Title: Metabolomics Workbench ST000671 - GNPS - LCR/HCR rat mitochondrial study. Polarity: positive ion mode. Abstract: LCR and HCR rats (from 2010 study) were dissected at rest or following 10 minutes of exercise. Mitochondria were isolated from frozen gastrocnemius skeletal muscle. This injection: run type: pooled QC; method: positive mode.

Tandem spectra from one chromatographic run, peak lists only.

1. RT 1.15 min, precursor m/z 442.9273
	147.0817[122]
	209.1291[49]
	315.1815[999]
	427.2989[681]
	427.3175[313]

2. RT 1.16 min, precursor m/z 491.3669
	122.0679[28]
	133.0854[25]
	166.0948[24]
	234.1904[29]
	278.2177[31]
	279.2228[38]
	360.2082[32]
	361.2121[135]
	362.2135[176]
	474.3391[747]
	491.3662[999]

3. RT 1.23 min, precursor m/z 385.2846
	57.0691[23]
	89.0607[77]
	91.0627[39]
	121.0665[78]
	122.0704[110]
	133.0851[41]
	134.0910[35]
	135.0918[24]
	165.0931[118]
	166.0946[111]
	167.0979[92]
	173.1227[54]
	184.0786[55]
	233.1905[62]
	235.1906[31]
	271.1546[279]
	272.1610[309]
	273.1562[602]
	273.1796[92]
	385.2812[999]

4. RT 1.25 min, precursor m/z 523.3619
	57.0728[56]
	89.0589[47]
	101.0616[74]
	133.0843[43]
	203.1453[35]
	514.8542[168]
	523.3661[999]

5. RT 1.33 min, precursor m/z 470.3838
	88.0767[40]
	88.1133[557]
	470.3792[999]

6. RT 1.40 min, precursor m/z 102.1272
	58.0678[18]
	60.0480[431]
	60.0843[154]
	76.0310[17]
	102.1299[999]

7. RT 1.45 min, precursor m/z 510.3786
	83.0889[25]
	100.1119[205]
	508.6667[40]
	510.3764[999]

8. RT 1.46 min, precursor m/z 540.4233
	57.0787[7]
	83.0903[17]
	87.0439[16]
	100.1136[140]
	121.0666[34]
	131.0715[10]
	133.0853[18]
	165.0860[43]
	177.1154[12]
	178.1077[16]
	191.0852[25]
	233.1974[9]
	277.2192[76]
	279.1588[20]
	329.2068[17]
	399.3073[31]
	441.3123[26]
	475.7978[27]
	503.3139[14]
	531.3627[28]
	531.8477[42]
	538.7280[14]
	540.4233[999]

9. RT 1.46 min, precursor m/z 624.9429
	89.0614[39]
	133.0859[144]
	177.1180[65]
	184.0742[63]
	309.1837[46]
	371.2369[36]
	485.2870[33]
	494.3017[33]
	516.3224[68]
	516.8061[26]
	524.8063[34]
	524.8262[131]
	525.3350[159]
	624.9406[999]

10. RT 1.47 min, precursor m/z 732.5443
	89.0614[14]
	133.0866[34]
	175.0987[9]
	177.1116[23]
	184.0741[56]
	221.1344[11]
	265.1595[7]
	309.1891[13]
	459.2801[7]
	503.3044[9]
	547.3299[138]
	591.4003[5]
	673.3295[6]
	714.3903[6]
	715.3594[14]
	715.5046[8]
	715.5434[7]
	732.5445[999]

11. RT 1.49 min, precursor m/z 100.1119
	53.0405[49]
	55.0571[999]
	58.0685[52]
	83.0875[740]
	100.1142[953]

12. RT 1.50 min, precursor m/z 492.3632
	133.0876[54]
	155.0976[78]
	184.0761[169]
	209.1205[90]
	251.0462[74]
	363.1708[30]
	384.2283[122]
	392.7497[435]
	475.2905[68]
	475.3213[340]
	483.8506[103]
	492.3640[999]

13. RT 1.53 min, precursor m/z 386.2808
	57.0717[18]
	58.0741[12]
	121.0625[34]
	122.0702[39]
	123.0650[9]
	227.1282[35]
	228.1384[100]
	229.1300[70]
	256.1260[234]
	257.1295[179]
	386.2834[999]

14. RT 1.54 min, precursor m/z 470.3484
	87.0438[14]
	88.0792[36]
	88.1143[199]
	89.0616[69]
	97.0679[15]
	133.0765[27]
	133.0874[80]
	165.0911[30]
	177.1174[31]
	199.1221[43]
	221.1337[34]
	227.1293[58]
	259.2071[12]
	271.1615[25]
	285.1727[13]
	315.1809[248]
	362.2212[295]
	370.7340[319]
	453.3006[66]
	453.3204[261]
	453.3353[90]
	470.3495[999]

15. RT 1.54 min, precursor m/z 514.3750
	59.0609[19]
	87.0438[8]
	88.1146[106]
	89.0612[57]
	101.0537[25]
	121.0647[22]
	124.0805[18]
	131.0699[14]
	133.0828[70]
	147.0824[15]
	177.1083[133]
	209.1125[41]
	223.0983[18]
	233.1921[19]
	259.2003[33]
	271.1537[110]
	299.1900[14]
	303.2231[21]
	347.2640[46]
	359.2029[89]
	383.2794[55]
	385.1751[16]
	406.2458[130]
	414.7562[212]
	415.2523[33]
	497.3420[184]
	505.8681[28]
	514.3728[999]

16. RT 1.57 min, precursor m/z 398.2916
	59.0664[80]
	60.0855[15]
	87.0453[245]
	121.0676[66]
	163.0746[51]
	184.0685[34]
	269.1402[426]
	275.1895[17]
	398.2927[999]

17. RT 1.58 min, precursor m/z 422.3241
	83.0920[54]
	100.1127[683]
	405.2643[95]
	422.3252[999]

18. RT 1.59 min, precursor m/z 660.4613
	86.0971[6]
	133.0854[13]
	161.0940[29]
	177.0895[13]
	184.0721[68]
	299.2355[6]
	371.2119[19]
	397.2280[7]
	477.3220[114]
	519.3410[7]
	531.3043[111]
	573.1664[24]
	599.4106[16]
	601.2521[8]
	601.3036[128]
	601.3256[16]
	642.3508[25]
	643.2527[25]
	643.4083[17]
	643.4408[73]
	660.4678[999]

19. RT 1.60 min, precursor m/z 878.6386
	89.0615[6]
	133.0860[20]
	177.1116[13]
	184.0736[12]
	221.1395[7]
	635.3752[7]
	679.4106[104]
	860.4823[6]
	860.5205[14]
	861.6255[10]
	878.6401[999]

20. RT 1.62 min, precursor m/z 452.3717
	57.0744[26]
	83.0858[25]
	87.0411[13]
	89.0615[42]
	100.1135[265]
	121.0660[45]
	165.0946[9]
	184.0714[37]
	239.1480[32]
	443.8044[244]
	452.3743[999]

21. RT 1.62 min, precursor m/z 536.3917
	89.0624[68]
	104.1099[26]
	133.0886[201]
	155.0977[53]
	199.1264[12]
	221.1404[44]
	281.0496[43]
	281.0651[29]
	353.2136[64]
	428.2569[264]
	436.7798[314]
	477.2272[37]
	519.3036[194]
	519.3465[116]
	536.3898[999]

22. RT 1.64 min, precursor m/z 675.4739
	89.0619[59]
	184.0699[254]
	185.0781[52]
	235.1239[29]
	568.8355[23]
	616.2744[71]
	657.4052[98]
	658.4604[246]
	658.4731[197]
	675.4790[999]

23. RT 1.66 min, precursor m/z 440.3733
	88.1122[487]
	102.1266[37]
	133.0654[17]
	135.0788[17]
	161.0919[19]
	175.1081[19]
	205.1167[42]
	311.1888[19]
	317.2466[26]
	328.2959[133]
	422.2632[45]
	422.2792[15]
	423.3045[279]
	423.3260[30]
	440.3749[999]

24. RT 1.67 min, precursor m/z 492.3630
	89.0587[42]
	133.0804[58]
	133.0904[122]
	177.1254[30]
	281.1602[56]
	307.1110[59]
	363.1692[43]
	384.2486[66]
	392.7437[414]
	419.2248[69]
	419.2409[171]
	475.3062[268]
	483.8612[98]
	492.3633[999]

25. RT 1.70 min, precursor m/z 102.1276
	58.0656[41]
	60.0478[420]
	60.0828[200]
	102.1297[999]

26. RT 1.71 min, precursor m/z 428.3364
	89.0618[40]
	121.0651[92]
	133.0884[78]
	165.0898[120]
	177.1090[65]
	184.0840[39]
	209.1102[56]
	261.2281[64]
	271.1515[636]
	299.1472[34]
	305.2545[54]
	327.2180[103]
	355.2539[92]
	383.2721[39]
	411.3121[999]
	428.3368[752]

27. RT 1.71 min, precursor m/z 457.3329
	57.0732[35]
	85.1036[7]
	89.0602[15]
	89.0695[15]
	99.1136[5]
	101.0632[48]
	101.0722[16]
	102.0638[29]
	121.0620[23]
	121.0688[6]
	133.0850[36]
	165.0956[13]
	221.1578[54]
	364.7355[40]
	392.7505[10]
	420.7841[53]
	440.2859[87]
	448.8194[162]
	457.3323[999]

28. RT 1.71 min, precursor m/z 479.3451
	57.0730[26]
	85.0973[11]
	89.0573[47]
	113.1323[6]
	121.0652[17]
	133.0883[83]
	147.0799[9]
	149.0984[14]
	165.0916[25]
	177.1140[59]
	221.1358[28]
	243.1493[24]
	265.1753[25]
	333.2806[17]
	378.2220[22]
	386.7346[118]
	386.7617[15]
	397.2444[8]
	414.7628[86]
	442.8044[115]
	459.2776[8]
	470.8227[72]
	470.8404[162]
	470.8626[17]
	471.3372[79]
	476.2970[17]
	479.3415[999]

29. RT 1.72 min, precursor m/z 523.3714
	57.0745[21]
	89.0621[23]
	104.1068[17]
	121.0636[31]
	133.0805[17]
	133.0922[19]
	147.0790[11]
	165.0899[24]
	177.1138[34]
	184.0753[37]
	221.1351[15]
	221.1546[8]
	277.2087[19]
	289.2563[24]
	290.2624[26]
	309.1988[10]
	333.2768[25]
	365.2704[14]
	422.2446[39]
	430.7661[123]
	458.7957[77]
	486.8216[116]
	486.8489[10]
	503.3096[13]
	505.3398[9]
	505.3484[23]
	514.8552[125]
	523.3664[999]

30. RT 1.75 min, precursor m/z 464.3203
	121.0602[26]
	207.1349[101]
	431.0758[97]
	455.7967[75]
	464.3189[999]

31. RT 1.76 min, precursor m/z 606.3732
	125.0003[14]
	133.0831[10]
	166.0669[7]
	184.0743[219]
	277.2198[12]
	327.2004[10]
	588.3250[9]
	589.4133[72]
	606.3790[999]

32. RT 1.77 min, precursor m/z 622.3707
	124.9999[51]
	133.0845[62]
	177.1144[72]
	178.1128[37]
	184.0743[999]
	186.0737[37]
	233.1890[70]
	234.1895[74]
	235.1942[32]
	277.2194[50]
	278.2225[76]
	279.2200[126]
	301.1860[32]
	323.2564[33]
	481.3460[70]
	493.2787[66]
	496.3364[41]
	604.4160[244]
	605.4138[526]

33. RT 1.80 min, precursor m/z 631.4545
	89.0551[7]
	89.0648[15]
	133.0880[65]
	177.1168[31]
	184.0603[16]
	265.1642[19]
	275.0571[20]
	309.1916[7]
	397.2558[31]
	448.3186[17]
	524.8254[201]
	525.3226[9]
	572.2969[28]
	614.4081[19]
	614.4276[107]
	615.4423[29]
	622.9283[39]
	631.4572[999]

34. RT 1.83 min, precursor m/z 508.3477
	57.0726[39]
	121.0738[91]
	147.0735[13]
	165.0898[27]
	191.0967[43]
	209.1050[15]
	265.1588[34]
	367.2873[337]
	415.7453[169]
	443.7658[261]
	471.7940[67]
	499.8365[185]
	508.3431[999]

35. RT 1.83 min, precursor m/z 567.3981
	89.0602[43]
	133.0871[28]
	177.1176[74]
	184.0705[42]
	221.1459[31]
	295.3168[12]
	333.2821[25]
	393.2854[41]
	530.8392[64]
	558.8989[279]
	564.3473[50]
	565.5970[33]
	567.3970[999]

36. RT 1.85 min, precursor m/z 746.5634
	100.1086[10]
	133.0862[30]
	177.1122[15]
	184.0719[20]
	209.1203[6]
	221.1382[10]
	547.3373[114]
	587.4308[5]
	684.4283[11]
	728.4084[29]
	728.4524[17]
	729.5264[13]
	746.5616[999]

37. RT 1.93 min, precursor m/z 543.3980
	131.0768[36]
	133.0901[55]
	177.1177[14]
	221.1432[78]
	428.2552[207]
	436.7737[313]
	526.3923[327]
	543.3969[999]

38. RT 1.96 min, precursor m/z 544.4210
	89.0630[15]
	121.0647[27]
	133.0870[29]
	147.0806[18]
	163.1135[10]
	165.0929[35]
	177.1098[10]
	209.1174[13]
	221.1507[17]
	271.1562[20]
	289.2574[35]
	333.2801[52]
	359.2053[119]
	415.2657[34]
	471.3309[35]
	527.3899[305]
	544.4156[999]

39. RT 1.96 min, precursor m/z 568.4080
	184.0744[206]
	492.3462[73]
	510.3551[999]
	568.4080[136]

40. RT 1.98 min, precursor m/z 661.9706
	89.0597[40]
	133.0851[99]
	165.0923[29]
	177.1122[48]
	184.0710[24]
	221.1442[24]
	239.1486[25]
	259.2085[22]
	309.1886[25]
	327.2017[18]
	344.2245[44]
	353.2245[20]
	371.2282[37]
	415.2571[70]
	416.2551[26]
	503.3211[55]
	520.3480[21]
	547.3439[50]
	548.3232[23]
	564.3542[85]
	591.3662[31]
	592.3649[40]
	608.3945[49]
	635.3882[50]
	645.4541[103]
	652.9603[65]
	653.4595[215]
	661.9694[999]

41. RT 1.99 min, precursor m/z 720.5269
	89.0609[26]
	133.0864[82]
	147.0800[16]
	165.0909[19]
	175.0969[16]
	177.1129[73]
	209.1172[16]
	221.1485[55]
	233.1899[16]
	265.1709[33]
	277.2162[28]
	289.2528[30]
	309.1918[21]
	333.2791[120]
	353.2184[15]
	377.3047[27]
	535.3108[57]
	591.3731[202]
	647.4338[143]
	703.4975[456]
	718.2225[19]
	720.5220[999]

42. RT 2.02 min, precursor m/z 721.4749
	89.0609[51]
	133.0862[143]
	165.0909[30]
	177.1121[116]
	221.1479[85]
	222.1532[33]
	265.1703[46]
	277.2163[31]
	333.2784[118]
	334.2828[131]
	535.3104[49]
	536.3152[71]
	591.3724[155]
	592.3759[361]
	647.4363[63]
	648.4395[261]
	703.4960[122]
	704.5009[999]
	719.2289[45]

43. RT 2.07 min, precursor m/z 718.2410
	59.0623[266]
	89.0587[358]
	133.0871[779]
	165.0921[254]
	177.1097[592]
	184.0723[939]
	184.0881[134]
	231.0173[150]
	503.3209[554]
	504.3063[999]
	532.3465[228]
	577.3951[356]
	577.4084[990]
	660.4296[381]
	700.4446[218]

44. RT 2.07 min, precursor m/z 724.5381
	133.0852[12]
	134.0913[6]
	135.0911[6]
	165.0878[6]
	177.1089[6]
	178.1140[10]
	179.1150[10]
	184.0724[18]
	222.1534[9]
	233.1894[11]
	277.2170[14]
	335.2889[7]
	336.2892[7]
	355.2210[5]
	405.2413[7]
	539.3083[8]
	593.3809[10]
	594.3792[25]
	595.3802[45]
	650.4575[7]
	651.4318[10]
	651.4498[7]
	664.3906[15]
	688.4615[7]
	689.4016[11]
	706.5070[20]
	707.5069[104]
	724.5371[999]

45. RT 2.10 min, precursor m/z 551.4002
	89.0619[31]
	133.0824[23]
	177.1121[34]
	283.1680[68]
	295.1953[79]
	327.2004[73]
	344.2189[19]
	415.2425[31]
	432.2661[42]
	459.2817[54]
	520.3141[87]
	534.3684[94]
	542.8875[253]
	551.3926[999]

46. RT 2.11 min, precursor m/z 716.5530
	89.0618[10]
	100.1120[7]
	133.0860[35]
	177.1105[26]
	184.0747[23]
	205.0820[8]
	221.1408[6]
	277.2149[6]
	321.2305[8]
	371.2283[7]
	415.2465[8]
	439.3425[16]
	475.2146[17]
	503.3074[157]
	575.3904[25]
	587.3428[12]
	680.4377[8]
	698.3702[6]
	698.4173[6]
	698.4451[21]
	699.3804[13]
	699.4897[6]
	699.5406[13]
	716.5531[999]

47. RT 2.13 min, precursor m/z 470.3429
	57.0725[13]
	103.0391[36]
	121.0621[39]
	147.0746[78]
	151.0778[17]
	223.1008[85]
	227.1205[54]
	267.1194[76]
	267.1349[70]
	271.1542[23]
	285.1328[221]
	289.2482[12]
	323.1876[257]
	341.1852[66]
	341.2010[105]
	379.2511[111]
	379.2635[53]
	393.2495[28]
	410.2851[29]
	435.3006[43]
	435.3116[238]
	470.3443[999]

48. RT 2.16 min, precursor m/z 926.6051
	131.0723[6]
	133.0847[6]
	177.1103[11]
	184.0724[15]
	191.1105[6]
	219.1230[12]
	233.1908[8]
	277.2137[29]
	303.2326[7]
	647.3757[7]
	663.3846[10]
	663.4113[7]
	740.4684[11]
	743.4039[7]
	743.4405[6]
	810.4871[6]
	866.4541[6]
	867.4349[16]
	867.4723[6]
	898.5387[8]
	908.4512[20]
	908.4928[14]
	908.5299[14]
	910.6199[8]
	918.0952[10]
	918.6096[6]
	924.4612[6]
	926.6033[999]

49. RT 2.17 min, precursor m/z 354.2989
	57.0804[45]
	121.0671[585]
	183.0999[999]
	225.1538[709]
	295.1985[812]
	354.2938[778]

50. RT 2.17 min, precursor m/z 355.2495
	295.1928[999]
	313.2008[61]

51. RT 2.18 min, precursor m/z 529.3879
	57.0761[48]
	133.0860[79]
	147.0818[58]
	199.1085[30]
	221.1303[16]
	415.2599[130]
	432.2826[132]
	476.3177[23]
	512.3638[96]
	520.3385[72]
	520.8734[350]
	520.8934[72]
	529.3916[999]
